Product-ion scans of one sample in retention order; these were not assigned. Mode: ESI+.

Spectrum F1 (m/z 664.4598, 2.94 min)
124.9988: 1
184.0726: 19
207.0328: 4
223.0637: 3
266.9991: 6
281.0524: 8
355.0738: 3
461.3557: 2
469.3098: 1
523.4000: 2
602.2246: 2
604.3884: 1
606.3771: 1
646.3981: 1
646.4266: 3
646.4792: 1
664.4562: 100

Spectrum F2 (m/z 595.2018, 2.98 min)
59.0645: 51
289.0698: 6
401.1941: 46
535.0609: 2
551.2416: 2
576.9691: 3
595.2032: 100

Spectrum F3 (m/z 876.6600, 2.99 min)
89.0630: 1
133.0852: 1
177.1141: 1
184.0737: 2
265.1619: 1
577.5208: 5
603.5191: 1
603.5432: 2
788.4707: 1
816.4120: 1
818.5626: 1
840.5114: 1
840.5646: 1
841.5546: 1
846.5052: 1
858.5801: 2
858.6144: 1
859.5198: 1
859.6425: 5
873.8093: 1
873.8690: 2
876.6574: 100

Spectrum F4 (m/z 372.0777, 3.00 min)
73.0501: 13
250.9685: 6
251.9682: 12
266.9986: 21
267.9998: 49
281.0530: 4
282.0498: 9
286.0102: 6
356.0703: 100

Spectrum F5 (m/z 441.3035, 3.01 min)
81.0699: 5
95.0857: 21
385.2371: 100
423.3436: 88

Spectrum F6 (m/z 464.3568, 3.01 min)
73.0503: 9
123.1197: 11
145.0556: 9
223.0648: 53
267.2621: 31
267.2887: 13
341.0199: 5
411.3156: 16
428.3548: 27
429.0897: 29
429.1186: 16
429.2735: 5
429.3282: 100
446.2506: 22

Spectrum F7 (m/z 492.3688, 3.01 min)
135.1157: 6
155.0100: 10
195.0333: 6
313.2732: 19
320.3283: 100
338.3424: 65
369.0239: 21
396.3279: 11
411.0940: 22
414.3452: 17
418.3017: 25
421.3404: 6
432.3492: 11
456.3568: 17
457.3171: 12
457.3669: 6
474.3312: 72
474.3630: 24

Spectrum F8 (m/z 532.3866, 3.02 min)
93.0670: 2
109.1018: 2
111.0754: 5
121.1034: 2
153.0876: 3
341.0238: 16
429.0782: 7
532.3848: 100

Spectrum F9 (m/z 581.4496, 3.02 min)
59.0651: 22
195.0369: 5
337.0253: 2
337.2687: 6
345.2740: 2
427.3562: 13
439.3478: 11
440.3451: 24
487.3731: 7
505.3888: 23
505.4127: 7
521.2593: 7
521.2834: 5
521.4300: 7
581.4515: 100

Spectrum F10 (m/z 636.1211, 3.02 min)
197.0772: 6
339.8788: 16
357.8927: 4
371.8795: 4
384.9562: 24
388.9844: 4
441.9913: 30
446.9686: 43
463.0002: 67
463.0309: 11
525.0118: 100
541.0474: 89
576.0936: 13
601.0920: 19
618.0018: 36
618.0333: 11
636.1189: 32

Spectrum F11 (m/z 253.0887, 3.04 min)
59.0644: 38
116.9683: 71
134.9803: 4
195.0362: 100
253.0894: 7

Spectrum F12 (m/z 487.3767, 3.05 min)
146.8786: 8
148.8893: 23
165.0902: 12
195.0330: 17
232.9822: 10
293.2872: 11
317.2485: 11
324.9001: 17
324.9211: 6
427.0125: 100
427.0374: 10
427.3503: 19
427.3648: 26

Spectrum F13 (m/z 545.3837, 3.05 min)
195.0409: 9
229.0029: 13
435.1778: 15
485.3621: 100
504.2751: 7
527.4117: 22
545.3864: 77

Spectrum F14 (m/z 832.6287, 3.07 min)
133.0884: 1
161.1205: 1
177.1129: 1
184.0729: 5
185.0764: 1
195.0354: 2
221.1383: 1
313.3112: 2
341.3182: 1
649.5096: 1
673.5234: 1
691.5204: 1
714.4627: 1
772.4824: 1
778.5201: 1
796.5040: 1
796.5490: 3
814.4651: 2
814.5505: 9
815.6106: 11
829.9406: 1
832.6339: 100

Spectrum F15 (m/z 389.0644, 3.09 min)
116.9687: 35
134.9789: 4
195.0362: 100
371.0546: 15

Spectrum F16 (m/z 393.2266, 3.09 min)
69.0719: 6
116.9673: 12
129.1097: 14
149.0233: 100
167.0328: 12
195.0322: 16
195.0397: 15
196.0348: 4
199.1419: 9
232.9765: 7
279.1621: 13
352.0472: 12
352.2034: 12
376.2587: 12

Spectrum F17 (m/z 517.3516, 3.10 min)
135.0624: 1
149.0782: 6
193.0442: 24
195.0396: 5
232.9810: 17
280.1777: 6
309.2639: 4
344.0053: 9
347.2979: 2
387.3024: 13
405.0219: 5
406.0364: 14
473.3617: 28
517.3517: 100

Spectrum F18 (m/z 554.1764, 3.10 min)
207.0303: 11
223.0627: 20
266.9986: 21
267.0169: 5
281.0517: 28
297.0833: 8
353.9448: 4
355.0693: 69
371.1008: 100
371.1263: 6
429.0925: 4
445.1237: 4
519.1337: 4
554.1717: 17

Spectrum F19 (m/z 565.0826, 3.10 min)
116.9686: 5
195.0361: 24
310.9956: 5
329.0075: 13
371.0535: 100
565.0814: 8

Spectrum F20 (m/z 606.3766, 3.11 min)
113.0590: 2
141.0518: 10
155.0112: 4
184.0748: 3
215.0903: 31
217.0174: 11
218.0194: 7
294.3172: 8
307.2956: 5
338.1022: 5
392.2942: 36
392.3322: 2
411.0392: 12
412.0518: 7
465.3442: 6
465.3731: 8
508.3899: 2
588.0456: 6
588.3624: 2
589.1582: 3
604.4742: 6
606.3775: 100

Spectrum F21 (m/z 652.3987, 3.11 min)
184.0725: 5
195.0356: 6
217.0167: 7
217.0295: 3
353.1889: 4
386.1276: 3
400.9908: 4
412.1487: 6
450.9872: 3
458.3608: 52
462.9968: 4
463.0165: 4
467.3628: 3
511.3785: 2
518.1948: 5
525.0344: 3
539.0708: 4
554.4354: 3
617.4620: 7
635.3272: 18
635.3613: 3
652.3963: 100

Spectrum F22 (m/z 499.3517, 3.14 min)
59.0631: 32
59.0725: 6
69.0876: 6
305.2138: 27
305.2954: 100
338.1942: 42
338.2123: 14
398.2154: 23
446.3624: 48
464.3349: 49
481.2136: 50
481.3211: 50

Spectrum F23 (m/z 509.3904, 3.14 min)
59.0736: 4
195.0361: 7
449.3457: 16
473.3610: 17
491.3745: 19
509.3899: 100

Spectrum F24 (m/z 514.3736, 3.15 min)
69.0763: 28
81.0714: 34
109.0648: 15
111.1236: 57
123.1152: 22
135.0614: 33
135.0795: 28
137.1349: 11
138.0690: 37
151.1471: 27
153.0885: 78
177.0875: 26
207.2098: 28
324.9944: 26
329.0123: 49
339.2989: 18
403.0234: 100
403.0417: 44
454.2304: 52
479.3378: 80
497.1173: 11
497.3423: 43

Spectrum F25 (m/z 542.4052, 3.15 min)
59.0654: 45
402.9839: 29
482.2233: 74
501.2780: 72
507.0795: 72
507.3249: 40
519.2790: 100
526.0093: 27

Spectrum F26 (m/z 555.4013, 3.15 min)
59.0667: 27
153.0936: 10
207.0294: 12
208.0323: 12
223.0656: 8
224.0670: 11
266.9971: 15
267.9998: 6
281.0516: 6
282.0547: 23
297.0838: 5
342.0171: 13
355.0718: 21
356.0712: 37
371.1005: 42
372.1003: 65
372.1269: 6
495.2336: 9
495.2996: 4
520.4047: 4
537.3118: 9
555.3954: 100

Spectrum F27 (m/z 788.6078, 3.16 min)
184.0743: 10
309.2108: 30
310.2121: 22
383.2419: 8
384.2510: 7
401.2600: 5
402.2601: 6
443.2669: 83
444.2704: 100
603.5362: 13
636.4985: 15
654.5082: 19
728.5443: 60
770.4948: 12

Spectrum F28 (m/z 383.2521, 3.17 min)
323.2264: 100
324.2362: 5
341.2328: 5
383.2539: 19

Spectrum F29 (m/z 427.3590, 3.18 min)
121.0617: 6
127.0241: 5
146.8748: 11
157.0337: 10
165.0938: 27
175.0454: 100
217.0185: 8
232.9827: 10
293.2333: 11
307.2499: 81
308.2551: 38
324.2271: 10
325.2292: 10
326.2238: 9
326.2415: 19
349.2710: 12
367.2695: 22
367.3123: 25
385.3172: 5
391.3311: 7
409.2821: 31
409.3387: 7

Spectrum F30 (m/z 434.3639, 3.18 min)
83.0859: 2
97.1057: 3
124.0756: 7
152.0744: 5
167.0905: 3
180.1029: 4
181.9519: 11
195.0396: 8
278.2108: 3
322.2386: 5
358.3279: 2
374.2458: 9
374.2554: 2
388.3746: 6
399.3193: 12
399.3639: 4
416.3188: 10
416.3562: 43
416.3864: 6
417.3315: 16
434.3582: 100

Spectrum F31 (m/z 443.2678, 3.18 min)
309.2104: 100
323.2264: 18
327.2196: 9
383.2471: 13
443.2672: 87

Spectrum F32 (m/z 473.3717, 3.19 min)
116.9682: 2
162.0922: 1
189.1046: 5
195.0380: 3
237.0808: 2
310.2098: 2
327.2310: 1
340.2936: 1
341.2910: 1
413.0264: 1
413.0427: 1
430.3291: 12
455.3149: 1
455.3544: 3
455.4059: 9
456.3472: 4
473.3709: 100

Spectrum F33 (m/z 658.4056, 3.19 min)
195.0420: 2
341.3058: 13
388.9807: 5
473.0801: 6
486.3088: 3
517.3933: 52
599.3343: 4
599.3763: 6
615.3851: 3
617.1857: 9
623.1623: 8
640.4178: 12
658.3995: 100

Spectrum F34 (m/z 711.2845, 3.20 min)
232.9834: 4
309.2079: 6
324.9087: 12
427.0113: 94
445.0220: 8
711.2834: 100

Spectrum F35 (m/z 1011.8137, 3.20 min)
309.2104: 5
667.5179: 100
727.5402: 14
1011.8115: 100

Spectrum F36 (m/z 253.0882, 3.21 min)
59.0644: 42
116.9688: 79
134.9785: 6
195.0358: 100
253.0880: 9

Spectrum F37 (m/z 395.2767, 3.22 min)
98.9384: 4
140.9868: 6
201.0443: 39
219.0569: 3
377.3223: 4
395.2766: 100

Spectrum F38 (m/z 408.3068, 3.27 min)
81.0205: 13
94.0289: 6
164.1073: 7
178.1183: 8
195.0366: 8
206.1533: 7
214.1533: 6
220.1682: 7
221.1747: 74
222.1792: 6
250.1778: 76
266.1719: 20
305.2318: 7
307.2485: 100
325.2563: 6
326.2254: 8
348.2740: 11
362.3023: 18
367.2735: 9
367.3046: 8
390.2915: 6
391.3176: 5

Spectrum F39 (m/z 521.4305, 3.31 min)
59.0647: 28
179.0676: 4
195.0351: 21
235.0974: 6
281.0528: 6
293.2139: 9
326.9729: 4
375.2968: 6
401.3421: 6
425.3265: 11
431.3493: 6
443.3147: 5
443.3479: 15
444.3452: 14
461.3121: 6
461.3618: 22
473.3940: 5
475.3649: 7
503.3655: 12
503.3876: 12
503.4098: 6
521.4290: 100

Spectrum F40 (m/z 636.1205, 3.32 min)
135.0634: 6
197.0778: 14
339.8840: 5
371.8737: 4
384.9557: 15
388.9823: 8
441.9874: 31
446.9683: 24
450.9924: 5
463.0006: 50
523.0383: 6
525.0160: 100
541.0475: 64
587.0278: 5
601.0820: 88
618.0042: 39
619.0930: 9
636.1219: 29

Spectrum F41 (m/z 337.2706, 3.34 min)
59.0638: 4
143.1197: 3
277.0269: 6
277.0696: 4
279.0891: 8
319.3022: 4
319.3205: 4
337.2722: 100

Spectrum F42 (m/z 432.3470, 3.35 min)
116.9656: 9
138.0534: 3
138.0683: 5
166.0493: 33
166.0650: 6
195.0356: 43
196.0362: 5
196.0458: 3
237.0806: 16
238.0885: 23
241.2202: 6
309.2776: 2
316.1273: 2
349.2499: 13
350.2456: 25
391.2763: 11
391.3005: 4
415.2575: 8
416.0353: 6
417.2511: 3
432.3490: 100

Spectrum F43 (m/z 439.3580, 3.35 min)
133.0860: 2
139.0779: 7
145.1023: 3
149.0243: 5
159.1140: 7
233.1915: 10
289.1823: 10
421.3449: 6
439.3598: 100

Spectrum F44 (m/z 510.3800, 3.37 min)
139.0779: 10
195.0268: 25
338.3409: 16
349.2513: 8
369.3298: 55
369.3456: 62
371.4336: 8
403.3189: 27
432.3448: 96
449.2970: 28
450.3336: 19
450.3575: 19
469.3633: 100
474.3646: 57
492.3454: 29
492.3641: 15

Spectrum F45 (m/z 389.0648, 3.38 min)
116.9684: 35
134.9783: 5
195.0361: 100
371.0547: 17

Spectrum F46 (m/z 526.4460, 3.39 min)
95.0859: 4
123.1198: 2
125.0617: 6
151.1089: 2
165.0963: 4
167.0687: 4
177.0887: 7
177.1065: 4
181.1220: 5
229.1475: 11
251.0961: 4
269.1033: 6
337.2733: 21
399.3526: 14
405.3401: 12
433.3411: 3
445.3697: 26
446.9852: 10
463.3806: 31
491.3709: 29
524.8483: 4
526.4458: 100

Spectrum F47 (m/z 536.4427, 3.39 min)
59.0623: 9
195.0328: 24
196.0388: 8
217.1070: 4
395.3611: 20
431.3525: 6
449.3575: 31
460.3783: 100
478.3840: 63

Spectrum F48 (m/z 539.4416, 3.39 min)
59.0633: 53
195.0347: 2
435.2269: 5
462.3322: 3
504.3852: 4
521.3857: 5
539.4379: 100

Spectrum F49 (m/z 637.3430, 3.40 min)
165.0326: 2
197.0789: 1
297.1235: 1
337.0225: 1
353.1877: 10
384.9500: 1
385.9537: 2
393.0808: 1
447.9658: 2
462.9971: 1
463.9978: 4
525.0081: 1
525.1699: 1
525.2112: 4
526.0192: 9
542.0417: 1
542.0580: 2
581.2426: 4
581.2773: 13
588.0278: 1
602.0878: 2
637.3414: 100

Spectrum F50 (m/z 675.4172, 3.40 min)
116.9681: 8
195.0359: 100

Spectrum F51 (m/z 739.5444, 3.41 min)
59.0653: 8
59.0788: 2
184.0726: 2
259.0629: 9
259.0894: 2
427.0186: 1
503.3640: 2
615.3394: 1
641.5110: 2
739.5455: 100

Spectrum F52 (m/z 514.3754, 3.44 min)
81.0715: 9
95.0865: 11
109.1041: 6
111.1140: 4
121.1031: 4
123.1154: 8
137.0975: 2
137.1316: 6
138.0646: 3
151.1109: 2
153.0914: 15
177.0862: 2
179.1128: 7
195.1061: 11
207.2123: 6
332.2971: 2
333.3175: 5
375.3229: 24
419.3533: 37
463.3431: 28
479.3789: 31
514.3748: 100

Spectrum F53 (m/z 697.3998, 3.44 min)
217.0173: 63
503.3677: 100
637.3051: 7
697.3963: 66

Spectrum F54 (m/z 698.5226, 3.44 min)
217.0177: 54
218.0229: 10
261.2181: 6
277.2171: 5
335.2583: 10
351.2521: 7
489.3559: 8
503.3699: 30
504.3734: 100
508.9860: 4
529.3823: 12
587.0372: 10
613.4762: 12
629.4696: 10
638.3055: 5
698.5192: 79

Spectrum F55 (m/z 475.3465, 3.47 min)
153.0545: 44
193.0844: 6
195.0371: 6
209.1176: 96
251.1241: 34
415.0330: 5
433.3293: 80
475.3470: 100

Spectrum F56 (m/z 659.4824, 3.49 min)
59.0640: 1
73.0721: 1
85.1078: 2
89.0626: 1
102.0685: 1
116.9743: 2
133.0873: 4
155.1014: 1
177.1224: 1
195.0336: 11
243.1542: 2
295.1030: 1
363.2537: 1
379.1697: 2
397.2747: 1
465.3976: 5
474.0756: 2
599.2687: 2
617.3002: 2
641.4429: 1
650.9636: 12
659.4785: 100

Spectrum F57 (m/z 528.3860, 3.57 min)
123.1183: 5
127.0370: 13
153.0560: 6
197.0812: 10
217.0199: 11
229.1388: 7
232.9746: 5
313.2948: 6
328.9598: 10
339.3235: 8
397.3321: 13
405.3396: 17
417.0365: 19
427.0119: 7
435.3628: 17
451.3388: 8
487.0249: 12
493.3458: 23
493.3618: 5
493.3900: 20
511.3365: 7
528.3906: 100

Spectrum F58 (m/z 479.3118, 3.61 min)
93.0665: 2
154.0599: 1
155.0680: 4
181.0871: 1
195.0318: 9
219.0624: 1
285.1633: 2
293.2305: 3
359.2836: 7
395.2285: 4
419.2432: 9
419.3492: 3
419.3802: 3
461.2372: 3
461.3398: 7
461.3737: 9
462.1678: 1
477.7709: 2
479.3160: 100

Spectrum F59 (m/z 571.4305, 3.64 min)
89.0615: 3
89.0691: 3
133.0843: 12
177.1125: 6
195.0330: 7
221.1430: 9
333.7949: 4
341.3458: 2
385.3783: 6
439.2299: 2
511.1978: 22
547.3380: 5
562.9117: 48
571.4373: 100

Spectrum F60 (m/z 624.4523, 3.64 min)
217.0228: 20
267.1550: 35
284.1649: 52
327.1794: 22
330.1699: 41
340.2321: 34
355.0738: 25
386.2267: 24
430.3282: 100
430.3632: 28
435.3200: 55
439.3423: 28
491.3701: 80
517.1889: 24
532.1876: 51
564.3486: 57
568.3839: 21
568.4078: 63
571.5174: 19
589.1758: 45
606.4462: 20
606.4653: 33

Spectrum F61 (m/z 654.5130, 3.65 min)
195.0376: 6
311.2933: 54
329.0945: 6
330.1005: 4
409.0655: 7
410.0585: 5
485.0974: 4
525.1718: 5
525.1904: 6
541.1576: 16
542.1564: 48
581.2413: 40
597.2219: 13
598.2209: 100
619.4534: 7
637.3071: 79
637.4844: 14
654.5150: 78

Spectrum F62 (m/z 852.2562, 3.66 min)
135.0639: 9
184.0716: 5
197.0786: 24
259.0942: 11
388.9823: 16
409.1232: 5
451.0043: 8
522.9568: 5
523.0433: 15
601.0833: 100
616.1715: 6
663.0099: 4
679.0402: 12
738.0692: 5
739.0352: 5
739.0697: 8
833.9520: 13

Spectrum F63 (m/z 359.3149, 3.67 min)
57.0759: 5
71.0894: 4
81.0762: 8
83.0880: 8
85.1062: 6
97.1070: 4
109.0996: 4
267.2677: 24
267.2819: 5
285.2744: 4
341.3022: 74
341.3226: 12
359.3112: 100

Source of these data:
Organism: Rattus norvegicus
Study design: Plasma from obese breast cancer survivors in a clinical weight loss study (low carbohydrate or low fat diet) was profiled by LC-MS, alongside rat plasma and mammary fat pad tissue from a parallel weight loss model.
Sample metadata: method: QTOF positive mode; material: mammary gland fat pad
Study: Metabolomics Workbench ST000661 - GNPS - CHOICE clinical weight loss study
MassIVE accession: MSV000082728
